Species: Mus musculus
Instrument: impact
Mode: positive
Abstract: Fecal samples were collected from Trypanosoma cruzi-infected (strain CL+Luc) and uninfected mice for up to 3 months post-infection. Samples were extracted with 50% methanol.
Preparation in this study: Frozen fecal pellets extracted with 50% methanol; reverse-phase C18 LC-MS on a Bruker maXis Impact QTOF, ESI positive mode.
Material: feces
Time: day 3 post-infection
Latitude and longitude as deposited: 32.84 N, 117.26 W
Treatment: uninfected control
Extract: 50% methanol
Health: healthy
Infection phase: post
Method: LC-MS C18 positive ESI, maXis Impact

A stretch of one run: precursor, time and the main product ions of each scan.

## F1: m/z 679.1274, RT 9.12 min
HIGH [> 50 %] at m/z 677.4281 676.4233 505.3368 233.1784 177.1147 175.1369 157.1265 133.0909 117.0945 115.0791.
MID [10–50 %] at m/z 677.0815 676.7539 676.6799 676.0934 675.9422 653.4218 625.3855 622.4320 563.3874 468.2947 462.2623 447.2914 405.2529 389.2574 291.2173 282.2850 108.0908 87.0488.

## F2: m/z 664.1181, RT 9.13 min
HIGH [> 50 %] at m/z 661.7513 661.4159 175.1369 133.0895 117.0959 87.0503.
MID [10–50 %] at m/z 662.4255 662.0898 639.3953 621.4118 609.3949 563.3654 551.3398 527.3181 505.3330 505.3114 451.2173 447.2957 419.2588 405.2433 389.2495 388.2421 305.1613 233.1792 177.1157 157.1262 144.0830 115.0791 99.0857 89.0633.

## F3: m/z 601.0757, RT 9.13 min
HIGH [> 50 %] at m/z 447.2910 390.2572 175.1366 133.0925.
MID [10–50 %] at m/z 581.3530 563.3704 506.3032 505.3336 465.2611 389.2498 363.2077 233.1793 186.1284 157.1242 117.0978 115.0798 99.0834 87.0503.

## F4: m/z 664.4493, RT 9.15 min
HIGH [> 50 %] at m/z 661.7558 661.4196 447.2922 177.1160 175.1364 133.0897 117.0947 115.0788 99.0855.
MID [10–50 %] at m/z 662.0909 655.3862 649.4227 623.4010 609.7500 609.3925 581.3483 563.3731 505.3262 498.2989 481.2642 440.2563 421.2475 403.2458 389.2531 233.1748 108.0914 87.0493.

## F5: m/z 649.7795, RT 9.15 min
HIGH [> 50 %] at m/z 646.7425 175.1377 157.1267 133.0915 117.0949 115.0792.
MID [10–50 %] at m/z 647.4050 647.0787 621.4194 609.3862 563.3738 537.3250 505.3355 477.2971 447.2966 435.2610 418.2390 405.2408 391.2287 389.2581 389.2222 371.2457 363.2018 177.1147 108.0894 99.0855 89.0648 87.0500.

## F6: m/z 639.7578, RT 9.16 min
HIGH [> 50 %] at m/z 637.6848 175.1376 117.0964.
MID [10–50 %] at m/z 638.1870 637.9308 637.4312 621.4172 576.3762 563.3745 551.3355 505.3347 491.3050 490.3195 487.3364 448.2990 447.2904 432.2740 396.2353 389.2523 382.7334 331.2163 233.1782 177.1188 157.1268 133.0898 115.0811 108.0916 99.0861 89.0652 87.0483.

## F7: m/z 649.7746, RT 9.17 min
HIGH [> 50 %] at m/z 646.7392 447.2905 233.1779 175.1362 133.0905 117.0951 115.0803 87.0491.
MID [10–50 %] at m/z 647.4119 647.0680 563.3850 553.3259 495.2835 437.2350 389.2460 371.2414 363.2050 331.2121 177.1166 157.1250 151.0883 108.0903 99.0843.

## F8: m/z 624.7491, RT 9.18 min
HIGH [> 50 %] at m/z 624.7397 622.0286.
MID [10–50 %] at m/z 623.0341 540.0072.
LOW [≤ 10 %] at m/z 621.4180 558.0182 477.9888 455.9911 447.2881 413.9833 393.9742 355.0710 331.9533 175.1364 133.0911 117.0948.

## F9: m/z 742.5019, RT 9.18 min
HIGH [> 50 %] at m/z 688.4488 688.1097 505.3343 447.2900 389.2536 233.1769 186.1277 177.1169 175.1361 157.1258 133.0895 117.0955 99.0850 87.0503.
MID [10–50 %] at m/z 740.4985 739.8043 739.4800 687.4603 683.4293 679.4485 665.4304 621.4108 607.4018 599.4229 563.3793 549.3660 525.3476 491.3089 438.2915 433.2786 166.0953 137.1123 115.0793 89.0640.

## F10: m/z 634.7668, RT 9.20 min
HIGH [> 50 %] at m/z 632.6562 632.4133 632.1611 631.9075 157.1262 117.0956 87.0487.
MID [10–50 %] at m/z 633.1642 633.0627 632.7371 632.0666 621.4125 567.3358 505.3281 477.3012 447.2962 405.2475 389.2531 371.2453 331.2091 319.1783 255.1638 233.1812 177.1143 175.1376 137.1109 133.0922 115.0791 99.0859.

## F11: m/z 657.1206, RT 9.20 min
HIGH [> 50 %] at m/z 654.7572 654.4223 654.0885.
MID [10–50 %] at m/z 655.0905 654.9100 654.6542 654.1760 638.6113 635.4189 635.0834 634.7650 621.4205 611.3606 563.3760 520.3217 506.3419 505.3378 491.3008 448.2946 447.2934 437.2334 433.2669 404.2381 389.2485 375.2152 331.2137 282.2820 177.1169 175.1356 157.1279 157.1047 133.0891 117.0949 115.0774 99.0866 87.0492.

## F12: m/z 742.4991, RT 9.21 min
HIGH [> 50 %] at m/z 688.4473 688.1190 117.0950.
MID [10–50 %] at m/z 740.4963 740.2417 739.4641 727.8134 688.7895 687.8004 683.1255 682.7899 607.3980 563.3849 554.3770 525.3463 505.3411 487.3279 467.3090 447.2902 439.2980 438.7869 438.2864 433.2708 409.2717 389.2527 380.2477 349.1916 313.2014 175.1371 157.1282 144.0826 115.0797 99.0849 87.0492.

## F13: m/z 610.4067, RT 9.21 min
HIGH [> 50 %] at m/z 447.2979 419.2583 389.2468 355.0726 333.1902 175.1390 133.0907 117.0954 115.0805 108.0902 99.0847 87.0490.
MID [10–50 %] at m/z 563.3814 525.2803 505.3422 497.3067 475.3026 463.2929 446.7990 424.2755 405.2602 391.2278 390.2679 359.0284 299.0675 233.1774 89.0626.

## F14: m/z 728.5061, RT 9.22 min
HIGH [> 50 %] at m/z 728.4968.
LOW [≤ 10 %] at m/z 726.7946 680.4688 679.4619 673.4343 672.7868 668.7867 668.4492 668.1154 621.4178 564.3878 563.3712 506.3401 505.3337 448.2977 447.2968 389.2521 313.2013 233.1771 186.1297 177.1153 175.1369 157.1254 157.1083 137.1117 133.0917 117.0953 115.0776 108.0901 99.0860 89.0648 87.0482.

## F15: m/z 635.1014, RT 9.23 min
HIGH [> 50 %] at m/z 632.4063 632.1595 631.9039 117.0950.
MID [10–50 %] at m/z 633.1539 632.6614 632.0624 625.3839 621.4159 581.3502 567.3362 563.3776 509.2876 505.3351 447.2946 393.2083 389.2541 371.2359 331.1999 233.1803 177.1170 175.1363 157.1248 157.1096 133.0899 115.0793 99.0862 89.0640 87.0479.

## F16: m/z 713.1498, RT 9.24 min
HIGH [> 50 %] at m/z 175.1371 117.0947 115.0795.
MID [10–50 %] at m/z 711.4461 710.4450 710.1092 658.7627 658.4387 653.7789 653.4440 621.4202 581.3538 579.3674 563.3766 505.3346 503.3238 483.3159 477.3078 447.2891 445.2761 403.2512 389.2554 331.2190 313.1959 305.1596 233.1798 177.1161 166.0941 157.1228 133.0887 99.0860 89.0638 87.0484.

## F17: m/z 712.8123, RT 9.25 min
HIGH [> 50 %] at m/z 712.8042.
LOW [≤ 10 %] at m/z 711.1063 710.7431 710.4498 710.1135 709.4544 695.4594 681.4429 679.4574 659.4332 659.1038 658.7607 653.7755 653.4562 639.3894 623.3984 563.3815 505.3306 490.3098 477.3068 463.2874 447.2907 445.2806 233.1780 177.1163 175.1373 166.0940 157.1266 144.0819 133.0896 117.0958 115.0796 108.0913 89.0640 87.0500.

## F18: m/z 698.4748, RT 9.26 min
HIGH [> 50 %] at m/z 696.7159 696.4700 696.2175 695.9693 695.4449 117.0953.
MID [10–50 %] at m/z 696.9700 696.1129 695.7755 695.7263 683.4405 681.4391 653.4067 644.0850 639.4044 505.3315 493.2996 447.2839 391.2318 389.2526 349.1873 233.1775 184.0779 177.1157 175.1349 157.1272 137.1106 133.0896 115.0791 108.0902 99.0849 89.0655.

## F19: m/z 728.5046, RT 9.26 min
HIGH [> 50 %] at m/z 728.4955.
LOW [≤ 10 %] at m/z 726.7930 725.4614 713.1357 712.8025 698.1366 679.4532 673.7850 673.4418 668.7883 668.4551 668.1183 621.4141 506.3410 505.3357 447.2941 389.2514 313.2021 233.1776 186.1282 175.1377 166.1312 157.1261 157.1065 133.0884 117.0960 115.0795 108.0912 99.0840 89.0655 87.0503.

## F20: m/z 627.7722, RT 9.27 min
HIGH [> 50 %] at m/z 625.4062 625.0724 624.7342 117.0949.
MID [10–50 %] at m/z 625.7316 621.4142 581.3498 563.3773 534.3419 505.3316 476.8018 476.2961 447.2898 445.2737 409.2675 407.2233 389.2513 371.2446 360.2212 355.0703 349.1913 331.2122 313.2018 255.1593 233.1782 177.1189 175.1375 157.1275 133.0916 115.0808 108.0894 99.0856 87.0488.

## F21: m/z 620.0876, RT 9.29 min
HIGH [> 50 %] at m/z 620.0793.
LOW [≤ 10 %] at m/z 617.3939 581.3552 563.3746 558.0235 540.0057 505.3438 503.3197 477.9895 475.9974 447.2977 407.2302 396.2439 393.9727 389.2520 367.2288 349.1855 331.2114 175.1359 157.1253 133.0898 117.0954 89.0655.

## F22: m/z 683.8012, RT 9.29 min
HIGH [> 50 %] at m/z 117.0957 115.0793.
MID [10–50 %] at m/z 681.7670 681.4331 681.0972 680.7675 653.4138 629.7526 629.4242 629.0882 628.7655 527.3152 505.3063 447.2898 440.7591 419.2675 389.2562 377.2132 371.2443 313.2022 233.1797 177.1169 175.1373 157.1248 133.0904 108.0907 99.0853 87.0490.

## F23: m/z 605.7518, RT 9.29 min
HIGH [> 50 %] at m/z 603.4041 595.3714 537.3298 505.3335 447.2961 389.2504 363.2072 313.2020 177.1198 117.0948 115.0811 89.0631.
MID [10–50 %] at m/z 596.3605 563.3688 546.3606 506.3373 453.2978 429.2782 421.2412 331.2097 305.1593 175.1340 157.1277 133.0897 108.0891.

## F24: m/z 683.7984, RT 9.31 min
HIGH [> 50 %] at m/z 681.4369 681.0944 133.0913 117.0957 99.0849.
MID [10–50 %] at m/z 682.0771 681.7396 680.7662 680.4611 680.1998 651.4335 629.7649 629.4092 629.0942 628.7687 595.3614 521.3368 505.3327 447.2900 419.2619 389.2457 377.2219 371.2431 349.1917 177.1159 175.1374 115.0800 108.0911 89.0641 87.0492.

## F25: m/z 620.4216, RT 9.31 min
HIGH [> 50 %] at m/z 620.4137.
LOW [≤ 10 %] at m/z 617.4792 617.3954 563.3802 558.0201 540.0071 503.3262 477.9908 475.9915 455.9835 454.2883 447.2954 413.9789 402.2462 396.2380 393.9720 389.2567 380.2493 371.2464 331.2111 175.1347 157.1275 133.0903 117.0946 115.0790 103.0434 99.0862 89.0639 87.0489.

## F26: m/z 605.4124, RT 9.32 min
HIGH [> 50 %] at m/z 603.4038 447.2933 389.2515 117.0948 115.0796.
MID [10–50 %] at m/z 595.3670 563.3737 505.3374 480.2802 479.2812 448.2948 421.2414 410.2529 331.2080 313.2002 305.1621 233.1788 175.1355 157.1253 157.1068 108.0907 99.0861 89.0668 87.0517.

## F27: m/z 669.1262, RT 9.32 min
HIGH [> 50 %] at m/z 666.4291 666.0865 175.1366 117.0947.
MID [10–50 %] at m/z 667.4279 667.0743 666.7505 666.2141 653.4058 639.3780 621.4114 609.3914 595.3671 505.3249 505.2990 449.2754 447.2882 439.2831 389.2545 363.1979 319.1761 313.2038 233.1815 177.1151 157.1267 157.1065 144.0802 133.0896 115.0806 108.0889 99.0851 89.0650 87.0515.

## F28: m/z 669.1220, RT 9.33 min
HIGH [> 50 %] at m/z 666.7595 666.4222 666.0884 175.1361 117.0955.
MID [10–50 %] at m/z 667.4233 667.0851 623.3984 593.3808 534.3231 493.2977 463.2905 449.2749 447.2934 424.2787 424.1646 419.2627 407.2251 405.2498 393.2116 389.2531 371.2463 361.2243 233.1781 177.1152 157.1265 133.0893 115.0792 99.0851 89.0649 87.0483.

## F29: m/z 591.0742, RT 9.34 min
HIGH [> 50 %] at m/z 588.3782 588.1312 587.8812 447.2922 389.2546 175.1362 117.0954 108.0904.
MID [10–50 %] at m/z 589.3906 588.8789 588.6290 587.5944 563.3806 526.3453 505.3332 493.3010 449.2737 435.2562 409.2682 377.2174 371.2420 333.1933 331.2073 319.1715 233.1760 195.1271 186.1288 177.1184 157.1254 133.0920 115.0795 99.0859.

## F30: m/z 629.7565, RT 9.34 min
HIGH [> 50 %] at m/z 628.1651 447.2973 389.2527 175.1367 117.0950 115.0798 108.0917.
MID [10–50 %] at m/z 627.9122 626.9354 626.6790 626.4226 624.4161 621.4191 621.3868 610.7406 610.4041 610.0745 563.3723 545.3743 505.3274 497.7993 467.3195 447.2515 435.2148 409.7636 391.2267 355.0672 331.2151 233.1800 186.1286 177.1150 133.0896 99.0840 87.0486.

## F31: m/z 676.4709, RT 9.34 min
HIGH [> 50 %] at m/z 674.1011 673.7715 673.4346.
MID [10–50 %] at m/z 674.7714 674.4409 674.2068 654.7697 654.4352 447.2877 389.2484 349.1836 177.1166 175.1370 157.1281 133.0897 117.0948 115.0805 108.0892 99.0846 89.0631 87.0487.
LOW [≤ 10 %] at m/z 673.9421 673.0798 669.4098 654.0975 620.0690 607.3896 563.3598 527.3328 505.3323 491.3008 433.2613 432.2685 233.1767 166.0938 144.0808.

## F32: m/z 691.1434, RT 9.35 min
HIGH [> 50 %] at m/z 689.5197 689.1094 688.7803 688.4505 688.1092 175.1361 117.0952.
MID [10–50 %] at m/z 689.4507 679.4584 669.4419 669.1101 668.7709 655.3845 629.4329 629.0913 628.7552 621.4180 571.3598 542.3352 513.8164 505.3377 490.3123 484.2994 447.2924 433.2650 397.2293 389.2520 371.2401 233.1764 186.1284 177.1196 157.1247 133.0898 115.0800 108.0910 87.0501.

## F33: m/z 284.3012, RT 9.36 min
HIGH [> 50 %] at m/z 284.2974.
MID [10–50 %] at m/z 266.2868 70.0713.
LOW [≤ 10 %] at m/z 267.2940 116.9766 98.1024 97.1034 84.0868 69.0765.

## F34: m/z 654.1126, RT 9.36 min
HIGH [> 50 %] at m/z 651.7419 651.4171 175.1359 157.1254 133.0903 117.0956 99.0854 87.0490.
MID [10–50 %] at m/z 652.4081 652.0775 651.0708 625.3757 621.4246 595.3690 551.3447 505.3205 447.3001 419.2576 389.2487 345.2112 331.2130 282.2838 233.1779 197.1182 108.0911.

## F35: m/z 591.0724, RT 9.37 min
HIGH [> 50 %] at m/z 589.3925 588.1282 447.2997 175.1372 117.0946 108.0911 99.0848.
MID [10–50 %] at m/z 588.3775 587.8815 566.3603 563.3685 506.3420 505.3250 446.2784 389.2542 387.2359 342.2222 313.2010 301.1602 233.1768 157.1262 133.0920 89.0644 87.0489.

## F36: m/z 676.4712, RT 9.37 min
HIGH [> 50 %] at m/z 674.1038 673.7701 673.4343 389.2541 175.1370 117.0956.
MID [10–50 %] at m/z 674.7623 674.7087 674.4437 674.2089 673.0783 655.1063 654.4388 654.1076 611.3651 563.3748 549.3481 520.3180 505.3383 491.3071 462.7836 462.2852 447.2948 437.2404 433.2621 404.2398 331.2114 313.2013 233.1785 157.1272 157.1072 133.0908 115.0802 99.0838 89.0635 87.0496.

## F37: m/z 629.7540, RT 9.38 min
HIGH [> 50 %] at m/z 629.7458.
MID [10–50 %] at m/z 117.0947.
LOW [≤ 10 %] at m/z 628.1642 627.4290 627.1786 626.9266 626.6743 626.4269 610.7390 605.7382 563.3688 505.3351 476.2981 475.3020 468.7933 450.2591 447.2918 433.2768 429.2838 405.2439 389.2545 331.2072 244.1719 233.1774 215.1645 177.1142 175.1382 166.1321 157.1278 133.0911 115.0799 109.0946 103.0432 99.0846 89.0652 87.0480.

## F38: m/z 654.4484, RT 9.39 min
HIGH [> 50 %] at m/z 651.4092 625.3766 621.4174 447.2914 393.2115 389.2550 233.1797 175.1356 117.0956 115.0788 87.0495.
MID [10–50 %] at m/z 639.3939 567.3432 563.3755 505.3326 451.2529 417.2631 349.1855 313.2025 157.1286 133.0900 99.0834 89.0655 81.0354.

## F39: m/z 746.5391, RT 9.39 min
HIGH [> 50 %] at m/z 744.8462 505.3330 447.2935 389.2520 175.1362 117.0955.
MID [10–50 %] at m/z 743.9969 743.7507 743.4953 738.5087 737.5067 693.1154 692.7827 680.4634 679.4604 622.4291 621.4167 564.3823 563.3779 506.3437 503.3198 448.2952 390.2529 371.2397 331.2098 313.2019 233.1778 215.1506 186.1279 157.1232 157.1079 133.0888 115.0787 108.0909 99.0843 87.0491.

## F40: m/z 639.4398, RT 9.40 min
HIGH [> 50 %] at m/z 637.9320 637.6838 637.4263 635.9105 117.0960.
MID [10–50 %] at m/z 637.1851 637.0739 636.7375 636.4081 636.1658 581.3571 565.3641 537.3267 523.3085 505.3389 449.2737 447.2941 403.2472 391.2317 389.2538 377.2190 371.2397 349.1860 319.1791 313.2001 233.1786 177.1153 175.1368 133.0904 115.0786 99.0861 89.0654 87.0502.
